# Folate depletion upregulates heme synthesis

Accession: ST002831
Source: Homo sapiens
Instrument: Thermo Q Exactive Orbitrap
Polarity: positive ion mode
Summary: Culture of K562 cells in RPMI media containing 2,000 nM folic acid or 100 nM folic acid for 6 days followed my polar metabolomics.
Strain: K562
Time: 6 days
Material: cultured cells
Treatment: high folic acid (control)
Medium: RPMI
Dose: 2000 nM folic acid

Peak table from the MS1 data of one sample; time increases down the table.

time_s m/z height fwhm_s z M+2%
738 292.066 1.1e5 44 - -
738 233.655 9.2e4 28 - -
741 521.939 1.7e5 18 - -
741 463.113 1.3e5 15 - -
743 527.941 1.3e5 20 - -
743 712.650 9.1e4 13 - -
745 306.093 4.9e5 13 1 -
745 328.075 3.3e5 11 - -
747 211.108 1.0e5 46 - -
749 383.014 1.1e5 15 - -
752 360.093 4.3e5 15 1 -
752 337.017 3.8e5 15 1 -
752 332.061 3.7e5 15 1 -
752 434.087 2.0e5 18 - -
752 352.991 1.6e5 13 - -
752 407.046 1.2e5 17 - -
752 314.048 1.0e5 26 - -
754 315.035 1.5e6 17 1 -
754 424.102 1.4e6 13 1 -
754 424.073 6.9e5 17 1 -
754 210.040 2.9e5 15 - -
754 429.028 1.3e5 17 - -
756 446.084 1.1e5 13 - -
760 369.250 1.0e6 24 1 -
760 185.129 5.2e5 24 2 -
760 125.071 4.0e5 37 - -
760 241.118 3.1e5 39 1 -
760 230.114 9.3e4 26 - -
762 72.081 2.5e5 26 - -
762 988.882 1.7e5 9 - -
765 129.139 6.2e5 20 1 -
765 112.112 1.8e5 18 - -
765 459.618 1.1e5 11 - -
767 215.223 1.1e5 18 - -
769 115.087 7.2e5 20 - -
769 988.765 3.6e5 24 - -
769 179.129 2.9e5 28 - -
769 988.941 1.8e5 26 - -
769 328.057 1.3e5 18 - -
769 70.065 1.1e5 18 - -
771 357.250 5.9e5 26 1 -
771 933.889 3.5e5 11 - -
771 988.528 3.2e5 24 - -
771 884.738 2.0e5 7 - -
771 259.129 1.9e5 44 - -
771 884.631 1.9e5 15 - -
771 934.001 1.6e5 22 - -
773 306.076 7.8e5 22 1 -
773 988.646 4.1e5 24 - -
773 933.834 3.9e5 15 1 -
773 988.705 3.7e5 13 - -
773 988.823 2.8e5 15 - -
773 989.000 1.9e5 9 - -
773 884.579 1.4e5 20 - -
773 884.790 1.3e5 18 - -
773 422.093 1.1e5 15 - -
776 372.035 6.2e5 15 1 22
776 598.069 5.6e5 15 1 -
776 340.063 4.6e5 31 - -
776 603.025 3.2e5 18 1 -
776 422.036 2.2e5 15 - -
776 933.723 2.1e5 20 - -
776 581.042 1.8e5 15 - -
776 933.556 1.6e5 13 - -
776 625.006 1.2e5 15 - -
778 405.010 1.3e6 15 1 -
778 545.966 9.1e5 20 1 19
778 262.051 6.1e5 15 - -
778 563.978 3.8e5 20 1 18
778 250.038 3.0e5 13 - -
778 933.666 2.8e5 9 - -
778 561.945 2.6e5 20 - -
778 988.469 2.6e5 20 1 -
778 933.778 2.5e5 22 - -
778 884.684 2.1e5 20 - -
778 884.841 1.9e5 11 - -
778 840.600 1.8e5 9 - -
778 567.947 1.6e5 20 - -
778 988.292 1.3e5 13 1 -
778 310.087 9.9e4 18 - -
780 243.158 4.0e5 22 2 -
780 393.078 2.6e5 20 - -
780 933.945 2.3e5 24 - -
780 494.108 1.9e5 15 - -
780 152.057 1.9e5 20 - -
780 583.928 1.2e5 22 - -
780 376.051 1.2e5 18 - -
780 335.145 1.1e5 63 - -
780 369.078 1.0e5 15 - -
780 800.618 9.9e4 9 - -
780 586.995 9.5e4 18 - -
780 398.033 9.2e4 20 - -
782 988.587 2.9e5 28 - -
782 884.736 1.6e5 9 - -
784 988.411 2.0e5 26 1 -
787 455.082 5.5e5 15 1 -
789 74.097 1.0e6 11 - -
789 144.102 4.9e5 20 - -
789 339.264 3.7e5 120 - -
789 933.613 1.7e5 13 - -
791 161.129 8.4e5 20 1 -
791 229.118 1.9e5 26 - -
791 988.352 1.4e5 22 - -
793 137.063 1.3e5 31 - -
793 613.053 1.1e5 11 - -
795 89.107 1.5e5 83 - -
797 155.082 4.4e5 28 - -
797 612.624 3.7e5 39 - -
797 185.092 1.6e5 39 - -
800 714.978 6.1e5 31 - -
800 137.065 3.6e5 9 - -
800 715.228 1.5e5 24 - -
800 661.516 1.3e5 9 - -
802 714.810 1.5e6 33 - -
802 659.980 5.8e5 41 - -
802 660.057 4.8e5 33 - -
802 612.552 2.6e5 15 - -
802 779.246 1.6e5 13 - -
802 857.772 1.3e5 13 - -
804 779.428 5.2e5 37 - -
804 72.081 2.7e5 92 - -
804 779.975 2.3e5 15 - -
804 189.087 1.9e5 24 - -
806 659.902 9.5e5 31 - -
806 779.611 5.1e5 31 - -
806 714.393 4.3e5 26 - -
806 715.145 2.4e5 37 - -
806 857.872 1.2e5 9 - -
806 396.015 1.0e5 15 - -
808 714.643 1.5e6 37 - -
808 659.672 7.6e5 35 - -
808 715.061 5.7e5 24 - -
808 137.077 5.3e5 31 - -
808 612.838 3.6e5 22 - -
808 137.028 2.0e5 22 - -
808 952.635 1.6e5 11 - -
808 952.411 1.5e5 17 - -
808 933.946 9.7e4 9 - -
811 714.727 1.4e6 33 - -
811 659.825 1.2e6 37 - -
811 659.749 1.1e6 31 - -
811 714.476 8.3e5 24 - -
811 779.701 6.4e5 28 - -
811 138.068 6.2e5 31 - -
811 289.139 6.0e5 22 1 -
811 612.695 5.2e5 35 - -
811 612.767 3.7e5 52 - -
811 571.916 3.6e5 13 - -
811 612.910 2.9e5 20 - -
811 857.270 2.8e5 22 - -
811 779.884 2.8e5 24 - -
811 857.570 2.7e5 26 - -
811 613.052 1.9e5 9 - -
811 261.121 1.4e5 48 - -
811 159.117 1.1e5 478 - -
811 258.110 9.8e4 15 - -
813 304.066 1.2e6 13 1 -
813 714.560 1.2e6 33 3 -
813 360.033 1.0e6 11 - -
813 779.519 7.3e5 28 - -
813 367.135 7.3e5 11 - -
813 234.077 6.0e5 17 - -
813 659.594 5.7e5 37 - -
813 137.066 5.6e5 11 - -
813 137.076 4.5e5 28 - -
813 366.041 4.5e5 15 1 -
813 779.336 3.6e5 13 - -
813 779.792 3.6e5 33 - -
813 276.071 3.5e5 13 - -
813 286.056 3.4e5 13 - -
813 665.129 3.3e5 9 - -
813 555.147 3.2e5 9 - -
813 660.134 3.1e5 24 - -
813 258.061 2.2e5 13 - -
813 857.169 1.7e5 24 2 -
813 612.480 1.6e5 11 - -
813 194.045 1.6e5 13 - -
813 212.056 1.3e5 13 - -
813 203.184 1.2e5 166 - -
813 425.141 1.2e5 9 - -
813 713.476 1.1e5 15 - -
813 137.082 1.1e5 20 - -
815 857.472 2.8e5 13 - -
815 857.371 2.1e5 39 - -
815 137.114 1.8e5 20 - -
815 250.051 1.6e5 17 - -
815 388.023 1.6e5 15 - -
815 952.523 1.6e5 31 - -
815 119.086 1.4e5 220 - -
815 330.073 1.2e5 17 - -
815 215.103 1.1e5 37 - -
817 612.552 2.9e5 20 - -
817 612.981 2.0e5 26 - -
817 952.299 1.4e5 11 - -
817 316.188 1.2e5 70 - -
817 109.101 1.1e5 506 - -
819 255.098 2.6e5 35 - -
819 659.517 1.9e5 31 - -
821 137.066 5.0e5 13 - -
821 661.516 9.7e4 9 - -
